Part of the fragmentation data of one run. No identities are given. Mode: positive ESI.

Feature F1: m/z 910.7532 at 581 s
mz,intensity
808.5795,100
910.7440,79
599.5020,38
782.5689,10
893.7192,9
623.4996,8
597.4832,7
184.0726,7
749.5056,7
625.5126,6
601.5179,4

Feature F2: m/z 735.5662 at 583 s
mz,intensity
735.5664,100
369.3513,37
730.6091,14
687.6223,12
367.2244,9
184.0727,2
243.2078,2
695.5820,2
687.5696,2
367.3423,1
733.2147,1
327.2310,1
713.5893,1
647.6354,1
147.1170,1

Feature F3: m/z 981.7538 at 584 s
mz,intensity
964.7312,100
963.7263,41
981.7578,39
890.7203,34
655.4921,11
291.2313,9
890.7801,6
569.4547,6
617.5120,6
656.4976,5
577.5190,4
623.5049,4
292.2345,4

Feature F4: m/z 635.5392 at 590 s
mz,intensity
429.3712,100
165.0895,25
369.3496,14
635.5339,9
429.2374,5
175.1130,5
249.1858,4
191.1029,4
205.1199,3
177.0887,3
149.0940,3

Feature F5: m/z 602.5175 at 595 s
mz,intensity
445.3626,100
602.5244,82
88.1126,77
417.3639,25
212.1111,22
307.2923,20
427.3533,14
409.3523,13
445.2337,11
443.9481,11
399.3603,10
139.0732,8
205.1923,7
205.2064,7
204.1282,7
445.4019,7
316.2581,6
289.2939,5
445.2015,5
203.1383,5
165.0870,4
403.3564,3

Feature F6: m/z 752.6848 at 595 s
mz,intensity
369.3502,100
682.6072,42
752.6901,36
367.3374,15
88.1116,15
385.3446,5
665.4657,5
665.5866,4
161.1308,4
233.2238,4
147.1167,4

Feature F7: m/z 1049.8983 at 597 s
mz,intensity
1049.8954,100
973.7220,79
988.8109,20
184.0722,19
989.6977,5
1031.9061,3

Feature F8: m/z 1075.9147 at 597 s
mz,intensity
1075.9116,100
1049.8914,20
184.0725,14
973.7223,6
1057.9141,3
1049.7224,3
988.8129,2
795.6687,2
1031.8984,1
793.6544,1
685.4711,1

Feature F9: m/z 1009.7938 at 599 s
mz,intensity
985.7926,100
1009.7952,13
949.7180,8

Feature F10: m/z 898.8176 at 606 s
mz,intensity
601.5106,100
600.5074,86
881.7504,64
599.5018,50
603.5239,8
602.5213,7
598.4905,6
863.7402,4
879.7396,4
895.8986,3
597.4876,3

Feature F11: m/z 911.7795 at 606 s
mz,intensity
911.7802,100
601.5089,28
600.5054,25
898.7757,24
881.7507,11
599.5013,9
59.0625,8
602.5236,3
603.5261,2
598.4885,2
810.5986,1
863.7346,1

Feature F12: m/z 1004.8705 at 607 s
mz,intensity
990.8414,100
1004.8588,50
102.1275,15
991.7119,10
970.7918,6
649.5176,4

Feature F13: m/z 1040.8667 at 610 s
mz,intensity
996.7955,100
649.5170,20
1040.8591,15
675.5311,13
979.7698,6
651.5347,4

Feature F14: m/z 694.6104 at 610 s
mz,intensity
579.5335,100
694.6099,69
677.5831,20
457.3609,12
153.0913,7
417.3375,6
219.1378,4
485.3938,4
471.3791,4
135.0788,4
407.2554,4
191.1785,4
581.4855,3

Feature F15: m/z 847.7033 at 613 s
mz,intensity
576.5045,100
574.4903,91
550.4899,79
575.5021,50
549.4866,47
573.4869,44
548.4744,30
602.5214,25
830.7304,19
547.4712,16
601.5177,10
578.5208,4
845.0371,4
263.2364,3

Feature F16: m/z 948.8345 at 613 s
mz,intensity
627.5251,100
626.5210,91
931.7684,86
651.5325,72
625.5160,61
601.5158,46
599.5019,46
649.5108,20
339.2886,17
623.5016,15
340.2916,12
648.5042,11
337.2722,11
945.7515,9
203.1782,8
287.2365,8
624.5051,8
602.5208,7
603.5238,7
913.7606,7
269.2256,6
288.2397,5
270.2289,4
341.2943,4

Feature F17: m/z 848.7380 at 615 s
mz,intensity
575.4949,100
577.5087,76
574.4904,70
576.5067,68
551.4935,57
550.4902,53
549.4820,33
831.7334,23
548.4738,21
573.4861,17
603.5249,15
602.5229,8
579.5240,8
578.5202,7
553.5062,6
547.4706,5
552.5040,5
813.7222,4
605.5401,3

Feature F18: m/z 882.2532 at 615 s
mz,intensity
848.7585,100
882.2651,33
575.4949,30
577.5089,26
576.5042,20
550.4899,20
574.4901,19
551.4916,17
549.4826,12
578.8125,7
831.7315,7
577.8092,7
548.4738,6
603.5260,6
573.4844,5
609.8685,5
602.5242,5
610.8724,4
579.8215,4
580.8294,4
578.5199,3

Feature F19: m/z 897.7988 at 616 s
mz,intensity
576.5070,100
575.5030,70
601.5184,56
599.5029,45
880.7464,37
624.5064,33
600.5067,18
623.5024,18
881.7586,14
550.4896,9
549.4863,8
287.2371,7
313.2739,7
578.5211,6
269.2256,6
337.2740,5
552.5059,5
626.5207,5
577.5165,5
203.1787,4
598.4907,4
288.2400,4
551.5020,3
894.8941,3
625.5176,3
314.2773,3

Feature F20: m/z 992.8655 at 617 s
mz,intensity
927.7383,100
992.8619,76
88.1130,14

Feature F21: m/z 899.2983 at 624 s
mz,intensity
577.5170,100
578.5207,65
625.5181,26
882.7608,26
599.5021,23
626.5219,23
600.5060,17
575.5024,13
881.7570,10
576.5062,9
287.2367,9
601.5174,8
339.2889,7
313.2733,7
886.7842,6
269.2258,5
602.5211,5
203.1789,4
603.5330,4
589.5183,4
604.5374,3
896.9025,3

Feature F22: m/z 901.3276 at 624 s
mz,intensity
578.5220,100
577.5173,68
579.5255,57
626.5229,29
901.3194,25
600.5060,25
627.5247,19
601.5098,18
899.7880,17
580.5295,15
625.5185,15
883.7657,14
884.7668,14
599.5010,13
602.5162,13
576.5045,12
596.8581,9
339.2890,8
882.7631,7
313.2725,7
628.5279,7
575.5014,7
603.5315,6
604.5339,6
287.2380,6
288.2390,5
597.8655,5
340.2930,5

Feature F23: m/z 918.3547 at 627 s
mz,intensity
613.8890,100
918.3476,84
614.8976,30
612.8846,28
615.5112,5
615.8939,5
611.9236,4

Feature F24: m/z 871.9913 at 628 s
mz,intensity
369.3503,100
367.3353,34
688.6006,24
601.5193,18
255.2094,5
161.1306,4
671.5747,4
599.4938,4
243.2102,3

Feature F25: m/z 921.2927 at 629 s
mz,intensity
615.8963,100
616.8993,88
611.8765,82
612.8829,76
614.8929,67
613.8879,49
916.3372,15
610.8713,8

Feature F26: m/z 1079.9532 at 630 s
mz,intensity
1079.9443,100
1000.8288,20
184.0725,14
1001.4339,2
795.6715,2
653.5483,2
983.8036,1
679.5650,1
797.6896,1
1000.4292,1
651.5270,1
625.5145,1

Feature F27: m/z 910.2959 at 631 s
mz,intensity
910.3038,100
836.7700,33
563.5048,22
607.8522,17
606.8477,17
605.8426,15
537.4858,13
577.5190,13
608.8599,12
609.8669,12
836.6153,11
610.8745,10
611.8800,5
551.5029,4
612.8845,3
549.4907,2
565.5217,2
184.0722,1
604.8322,1
369.3551,1
591.5302,1
613.8922,1

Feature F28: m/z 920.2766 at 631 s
mz,intensity
615.8995,100
614.8959,84
613.8921,33
910.3040,11
920.2708,4
616.8992,4

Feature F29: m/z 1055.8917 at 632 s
mz,intensity
987.4241,100
785.6075,49
757.6098,11
984.8923,6
533.3240,5
477.2628,5
984.4061,5
905.7558,4

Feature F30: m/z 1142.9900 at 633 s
mz,intensity
1143.0035,100
1055.9122,64
785.6074,57
987.4216,31
757.6112,19
533.3242,7
477.2618,6
1055.8016,4
88.1128,3
184.0742,2
421.1952,2
429.3647,2

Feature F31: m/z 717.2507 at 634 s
mz,intensity
370.3553,100
371.3592,62
369.3517,50
372.3617,16
161.1329,5
147.1167,4
243.2111,3

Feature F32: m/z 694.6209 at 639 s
mz,intensity
370.3546,100
369.3512,67
371.3574,49
372.3615,33
579.5334,29
694.6295,24
373.3639,10
161.1315,8
147.1167,7
243.2104,6
259.2415,5
135.1160,4
149.1320,4
162.1355,4
175.1485,4
215.1781,4
244.2137,4
233.2255,4
257.2278,4
287.2721,4
229.1938,3
148.1203,3

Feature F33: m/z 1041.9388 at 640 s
mz,intensity
577.5164,100
603.5328,68
1041.9331,60
369.3507,25
575.5013,7
579.5339,6
673.5916,5
265.2528,4

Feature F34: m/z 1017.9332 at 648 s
mz,intensity
1017.9368,100
369.3517,52
933.7855,29
649.5894,2

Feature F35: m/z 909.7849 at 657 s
mz,intensity
909.7874,100
907.8431,65
605.5492,10
904.8279,10
579.5349,9
603.5323,5
907.7562,4
607.5629,3
606.5442,3
59.0620,3
608.5586,2

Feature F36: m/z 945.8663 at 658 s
mz,intensity
936.8916,100
945.8632,37
591.5709,23
936.7995,14
935.8000,7
637.5526,5
919.8102,4
646.5828,3

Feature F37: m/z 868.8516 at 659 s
mz,intensity
581.5411,100
580.5380,86
579.5340,23

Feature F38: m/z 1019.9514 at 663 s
mz,intensity
1019.9531,100
369.3520,45
867.7934,11
580.5366,8
579.5339,4
737.6968,4

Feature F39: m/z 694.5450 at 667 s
mz,intensity
369.3509,100
579.5331,92
397.3818,34
694.5356,15
161.1314,3

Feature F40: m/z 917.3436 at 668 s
mz,intensity
917.3433,100
612.8828,56
888.8350,30
591.5698,29
613.8904,28
589.5520,19
619.5909,8
593.5848,8
601.5170,8
871.8088,7
618.5873,5
617.5825,5
615.5660,5
611.8785,4
565.5543,3
899.8253,3
587.5373,2
614.8906,2
620.5975,2

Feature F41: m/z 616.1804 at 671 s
mz,intensity
413.2656,100
616.1764,85
391.2845,11
557.1664,10
149.0240,9
301.1381,6
411.9529,4

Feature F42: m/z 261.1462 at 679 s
mz,intensity
130.1555,100
134.9968,29
196.0213,15
98.9766,14
99.9760,10
159.0304,9
158.0069,9
140.0012,8
196.0529,5

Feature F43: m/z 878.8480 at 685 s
mz,intensity
782.5674,100
878.8387,68
579.5679,39
591.5688,25
605.5838,22
184.0723,12
619.6041,11
593.5852,10
861.8203,9
565.5539,6
577.5530,5
563.5034,3

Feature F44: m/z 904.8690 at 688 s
mz,intensity
904.8600,100
695.5698,95
607.5992,74
617.5826,29
580.5353,19
605.5837,15
589.5494,11
619.6028,10
887.8339,9
589.5168,8
631.5980,7
605.5422,6
591.5699,5
327.2274,4
603.5371,4

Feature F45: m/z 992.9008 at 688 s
mz,intensity
992.8867,100
971.8363,66
647.6307,53
975.8726,9
665.5813,6
693.6130,3
677.5460,3
311.2338,2

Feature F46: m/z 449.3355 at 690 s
mz,intensity
59.0620,100
149.0215,5
102.1298,3

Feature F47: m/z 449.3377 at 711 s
mz,intensity
59.0620,100
449.3434,99
366.1714,3

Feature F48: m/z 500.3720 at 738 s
mz,intensity
500.3778,100
483.3503,42
175.1325,9
59.0510,5
233.1738,5
102.1280,4
117.0904,3
291.2184,2
483.4364,2
309.2276,2
483.2988,2

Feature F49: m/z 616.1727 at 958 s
mz,intensity
616.1748,100
557.1613,14
599.4310,2
498.1519,1
556.1683,1
614.1932,1
581.3580,1

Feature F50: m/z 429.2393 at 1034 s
mz,intensity
429.2381,100
165.0897,40
383.3293,15
205.1213,6
88.1124,5
163.1114,5
191.1051,4
149.0956,4
371.1579,3
102.1262,3
177.0907,2
219.1371,2
342.9650,2
401.3395,2
175.1117,2
343.0343,2
159.1132,1
137.0960,1
303.2300,1
337.2043,1

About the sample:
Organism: Mus musculus
Sample: material: plasma; time: 10 months; treatment: maternal Mediterranean diet plus BPA
Project: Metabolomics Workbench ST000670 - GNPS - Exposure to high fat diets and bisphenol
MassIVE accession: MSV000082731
